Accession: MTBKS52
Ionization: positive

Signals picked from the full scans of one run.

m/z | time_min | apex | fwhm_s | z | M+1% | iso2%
215.118 | 16.13 | 2.4e1 | 4 | - | - | -
512.473 | 16.13 | 4.2e1 | 5 | - | - | -
670.578 | 16.13 | 3.7e1 | 10 | - | - | -
675.589 | 16.13 | 3.1e1 | 7 | - | - | -
226.947 | 16.13 | 3.0e1 | 8 | - | - | -
726.613 | 16.13 | 2.5e1 | 7 | - | - | -
103.962 | 16.13 | 2.1e1 | 9 | - | - | -
145.953 | 16.13 | 2.1e1 | 7 | - | - | -
105.959 | 16.13 | 1.5e1 | 7 | - | - | -
650.602 | 16.14 | 7.1e1 | 15 | - | - | -
688.606 | 16.14 | 4.6e1 | 5 | - | - | -
619.547 | 16.14 | 4.3e1 | 4 | - | - | -
645.562 | 16.14 | 3.8e1 | 6 | - | - | -
683.575 | 16.14 | 2.1e1 | 4 | - | - | -
534.464 | 16.15 | 4.8e1 | 5 | - | - | -
577.505 | 16.15 | 4.4e1 | 3 | - | - | -
599.362 | 16.15 | 3.9e1 | 9 | - | - | -
494.438 | 16.15 | 2.8e1 | 6 | - | - | -
608.556 | 16.16 | 7.9e1 | 4 | - | - | -
561.474 | 16.16 | 2.6e1 | 6 | - | - | -
713.608 | 16.16 | 2.2e1 | 4 | - | - | -
690.626 | 16.17 | 4.9e1 | 10 | - | - | -
721.536 | 16.17 | 1.9e1 | 4 | - | - | -
646.570 | 16.18 | 7.6e1 | 19 | - | - | -
664.612 | 16.18 | 6.1e1 | 12 | - | - | -
553.511 | 16.18 | 4.9e1 | 15 | - | - | -
551.493 | 16.18 | 4.2e1 | 6 | - | - | -
673.584 | 16.18 | 3.4e1 | 12 | - | - | -
542.516 | 16.18 | 3.0e1 | 5 | - | - | -
284.171 | 16.18 | 3.0e1 | 3 | - | - | -
532.455 | 16.18 | 2.7e1 | 3 | - | - | -
591.526 | 16.19 | 4.8e1 | 4 | - | - | -
268.222 | 16.19 | 4.3e1 | 4 | - | - | -
599.374 | 16.19 | 4.3e1 | 4 | - | - | -
254.239 | 16.19 | 2.3e1 | 2 | - | - | -
484.449 | 16.19 | 2.2e1 | 5 | - | - | -
660.591 | 16.19 | 5.6e1 | 3 | - | - | -
595.555 | 16.19 | 4.6e1 | 5 | - | - | -
702.629 | 16.19 | 4.5e1 | 6 | - | - | -
577.499 | 16.19 | 4.3e1 | 10 | - | - | -
659.556 | 16.19 | 3.4e1 | 3 | - | - | -
612.579 | 16.19 | 3.1e1 | 3 | - | - | -
644.558 | 16.20 | 5.9e1 | 27 | - | - | -
609.566 | 16.20 | 4.9e1 | 13 | - | - | -
565.509 | 16.20 | 4.3e1 | 11 | - | - | -
569.536 | 16.20 | 3.9e1 | 5 | - | - | -
143.965 | 16.20 | 3.8e1 | 8 | - | - | -
708.610 | 16.20 | 3.7e1 | 6 | - | - | -
589.494 | 16.20 | 3.7e1 | 5 | - | - | -
556.534 | 16.20 | 3.7e1 | 6 | - | - | -
615.508 | 16.20 | 3.4e1 | 5 | - | - | -
518.432 | 16.20 | 2.1e1 | 4 | - | - | -
711.593 | 16.20 | 1.9e1 | 5 | - | - | -
566.517 | 16.21 | 8.8e1 | 3 | - | - | -
630.549 | 16.21 | 5.8e1 | 9 | - | - | -
602.513 | 16.21 | 5.6e1 | 13 | - | - | -
672.589 | 16.21 | 4.3e1 | 7 | - | - | -
140.997 | 16.21 | 2.7e1 | 7 | - | - | -
507.429 | 16.21 | 2.0e1 | 3 | - | - | -
534.455 | 16.22 | 4.1e1 | 7 | - | - | -
535.465 | 16.22 | 3.5e1 | 3 | - | - | -
629.533 | 16.22 | 3.3e1 | 10 | - | - | -
643.552 | 16.22 | 2.4e1 | 6 | - | - | -
671.563 | 16.22 | 2.4e1 | 4 | - | - | -
536.483 | 16.23 | 6.4e1 | 3 | - | - | -
562.490 | 16.23 | 6.3e1 | 18 | - | - | -
688.614 | 16.23 | 4.8e1 | 5 | - | - | -
184.985 | 16.23 | 4.4e1 | 5 | - | - | -
265.952 | 16.23 | 3.4e1 | 5 | - | - | -
140.994 | 16.23 | 3.1e1 | 7 | - | - | -
525.480 | 16.23 | 3.0e1 | 14 | - | - | -
698.590 | 16.23 | 2.4e1 | 4 | - | - | -
562.327 | 16.23 | 2.0e1 | 4 | - | - | -
141.981 | 16.23 | 1.9e1 | 4 | - | - | -
610.578 | 16.24 | 6.1e1 | 4 | - | - | -
567.526 | 16.24 | 5.2e1 | 17 | - | - | -
658.569 | 16.24 | 5.0e1 | 20 | - | - | -
619.554 | 16.24 | 4.6e1 | 5 | - | - | -
139.992 | 16.24 | 4.1e1 | 7 | - | - | -
615.520 | 16.24 | 3.1e1 | 3 | - | - | -
748.663 | 16.24 | 2.0e1 | 8 | - | - | -
621.575 | 16.24 | 5.4e1 | 5 | - | - | -
600.506 | 16.24 | 3.2e1 | 7 | - | - | -
532.437 | 16.24 | 2.7e1 | 6 | - | - | -
182.192 | 16.24 | 1.8e1 | 4 | - | - | -
576.504 | 16.25 | 7.9e1 | 17 | - | - | -
648.588 | 16.25 | 7.8e1 | 25 | 1 | 56 | -
590.512 | 16.25 | 7.2e1 | 10 | - | - | -
652.608 | 16.25 | 5.3e1 | 6 | - | - | -
623.578 | 16.25 | 4.8e1 | 20 | - | - | -
605.531 | 16.25 | 4.7e1 | 5 | - | - | -
628.148 | 16.25 | 4.2e1 | 2 | - | - | -
600.495 | 16.25 | 3.3e1 | 5 | - | - | -
682.560 | 16.25 | 3.2e1 | 4 | - | - | -
555.517 | 16.25 | 2.9e1 | 7 | - | - | -
498.470 | 16.25 | 2.7e1 | 8 | - | - | -
705.643 | 16.25 | 2.4e1 | 3 | - | - | -
550.490 | 16.26 | 6.7e1 | 8 | - | - | -
609.559 | 16.26 | 5.8e1 | 7 | - | - | -
654.566 | 16.26 | 2.8e1 | 4 | - | - | -
182.964 | 16.26 | 2.8e1 | 5 | - | - | -
584.576 | 16.26 | 2.5e1 | 8 | - | - | -
243.883 | 16.26 | 2.0e1 | 3 | - | - | -
112.522 | 16.26 | 1.4e1 | 5 | - | - | -
650.603 | 16.27 | 6.9e1 | 8 | - | - | -
579.522 | 16.27 | 5.2e1 | 55 | - | - | -
677.604 | 16.27 | 3.2e1 | 4 | - | - | -
226.945 | 16.27 | 2.8e1 | 7 | - | - | -
397.266 | 16.27 | 2.2e1 | 3 | - | - | -
158.965 | 16.27 | 2.1e1 | 9 | - | - | -
744.664 | 16.27 | 2.1e1 | 5 | - | - | -
701.609 | 16.27 | 1.9e1 | 4 | - | - | -
676.616 | 16.28 | 6.8e1 | 4 | - | - | -
633.561 | 16.28 | 5.7e1 | 17 | - | - | -
522.459 | 16.28 | 4.3e1 | 5 | - | - | -
631.533 | 16.28 | 4.3e1 | 5 | - | - | -
143.961 | 16.28 | 3.4e1 | 6 | - | - | -
642.528 | 16.28 | 3.4e1 | 3 | - | - | -
691.621 | 16.28 | 2.8e1 | 2 | - | - | -
141.985 | 16.28 | 1.8e1 | 4 | - | - | -
624.582 | 16.29 | 6.7e1 | 3 | - | - | -
338.323 | 16.29 | 3.5e1 | 4 | - | - | -
665.609 | 16.29 | 3.2e1 | 4 | - | - | -
713.605 | 16.29 | 1.8e1 | 4 | - | - | -
554.395 | 16.29 | 1.8e1 | 7 | - | - | -
728.641 | 16.29 | 1.7e1 | 6 | - | - | -
711.611 | 16.29 | 1.6e1 | 3 | - | - | -
497.441 | 16.29 | 1.4e1 | 4 | - | - | -
620.564 | 16.30 | 8.3e1 | 7 | - | - | -
552.505 | 16.30 | 7.6e1 | 33 | - | - | -
596.567 | 16.30 | 7.4e1 | 10 | - | - | -
581.536 | 16.30 | 5.8e1 | 14 | - | - | -
678.622 | 16.30 | 5.5e1 | 8 | - | - | -
574.479 | 16.30 | 4.7e1 | 7 | - | - | -
337.314 | 16.30 | 4.5e1 | 3 | - | - | -
684.586 | 16.30 | 3.4e1 | 5 | - | - | -
556.541 | 16.30 | 3.3e1 | 3 | - | - | -
583.537 | 16.30 | 3.1e1 | 7 | - | - | -
722.660 | 16.30 | 2.5e1 | 4 | - | - | -
799.597 | 16.30 | 1.8e1 | 7 | - | - | -
622.575 | 16.30 | 7.3e1 | 8 | - | - | -
660.588 | 16.30 | 6.3e1 | 16 | - | - | -
630.538 | 16.30 | 5.6e1 | 8 | - | - | -
563.488 | 16.31 | 4.6e1 | 9 | - | - | -
614.515 | 16.31 | 4.5e1 | 5 | - | - | -
535.455 | 16.31 | 3.0e1 | 6 | - | - | -
639.615 | 16.31 | 2.8e1 | 4 | - | - | -
558.458 | 16.31 | 2.8e1 | 11 | - | - | -
712.590 | 16.31 | 2.5e1 | 4 | - | - | -
521.453 | 16.31 | 2.0e1 | 5 | - | - | -
485.301 | 16.31 | 1.9e1 | 4 | - | - | -
443.300 | 16.31 | 1.7e1 | 6 | - | - | -
545.439 | 16.31 | 1.7e1 | 5 | - | - | -
524.471 | 16.32 | 5.5e1 | 3 | 1 | 54 | -
672.590 | 16.32 | 4.8e1 | 5 | - | - | -
607.245 | 16.32 | 4.8e1 | 3 | - | - | -
637.594 | 16.32 | 4.5e1 | 11 | - | - | -
603.511 | 16.32 | 4.3e1 | 7 | - | - | -
724.632 | 16.32 | 2.7e1 | 4 | - | - | -
499.466 | 16.32 | 1.6e1 | 6 | - | - | -
715.151 | 16.32 | 1.5e1 | 4 | - | - | -
568.531 | 16.33 | 6.6e1 | 5 | - | - | -
550.498 | 16.33 | 5.6e1 | 3 | 1 | 50 | -
540.506 | 16.33 | 5.5e1 | 25 | - | - | -
512.473 | 16.33 | 4.2e1 | 5 | - | - | -
184.981 | 16.33 | 4.0e1 | 12 | - | - | -
589.487 | 16.33 | 3.8e1 | 5 | - | - | -
508.439 | 16.33 | 3.6e1 | 4 | - | - | -
657.539 | 16.33 | 2.7e1 | 6 | - | - | -
705.615 | 16.33 | 2.7e1 | 5 | - | - | -
544.447 | 16.33 | 2.0e1 | 4 | - | - | -
468.410 | 16.33 | 1.6e1 | 4 | - | - | -
441.278 | 16.34 | 3.8e1 | 7 | - | - | -
522.466 | 16.34 | 3.7e1 | 6 | - | - | -
589.511 | 16.34 | 3.4e1 | 5 | - | - | -
532.449 | 16.34 | 2.9e1 | 6 | - | - | -
546.456 | 16.34 | 2.7e1 | 4 | - | - | -
613.489 | 16.34 | 2.4e1 | 5 | - | - | -
588.501 | 16.35 | 5.1e1 | 12 | - | - | -
526.498 | 16.35 | 4.6e1 | 5 | - | - | -
565.501 | 16.35 | 3.5e1 | 5 | - | - | -
586.480 | 16.35 | 3.1e1 | 7 | - | - | -
103.961 | 16.35 | 2.5e1 | 12 | - | - | -
566.523 | 16.35 | 8.6e1 | 9 | - | - | -
538.488 | 16.35 | 6.5e1 | 8 | - | - | -
690.627 | 16.35 | 5.5e1 | 8 | - | - | -
674.600 | 16.35 | 5.2e1 | 13 | - | - | -
638.597 | 16.35 | 5.0e1 | 7 | - | - | -
575.493 | 16.35 | 3.0e1 | 5 | - | - | -
722.675 | 16.35 | 2.5e1 | 4 | - | - | -
140.996 | 16.35 | 1.8e1 | 3 | - | - | -
735.608 | 16.35 | 1.6e1 | 8 | - | - | -
636.591 | 16.36 | 7.7e1 | 21 | - | - | -
596.559 | 16.36 | 6.4e1 | 4 | - | - | -
621.565 | 16.36 | 5.3e1 | 6 | - | - | -
718.620 | 16.36 | 4.1e1 | 6 | - | - | -
659.579 | 16.36 | 3.5e1 | 6 | - | - | -
601.499 | 16.36 | 3.4e1 | 14 | - | - | -
534.462 | 16.37 | 4.4e1 | 23 | - | - | -
537.473 | 16.37 | 3.3e1 | 8 | - | - | -
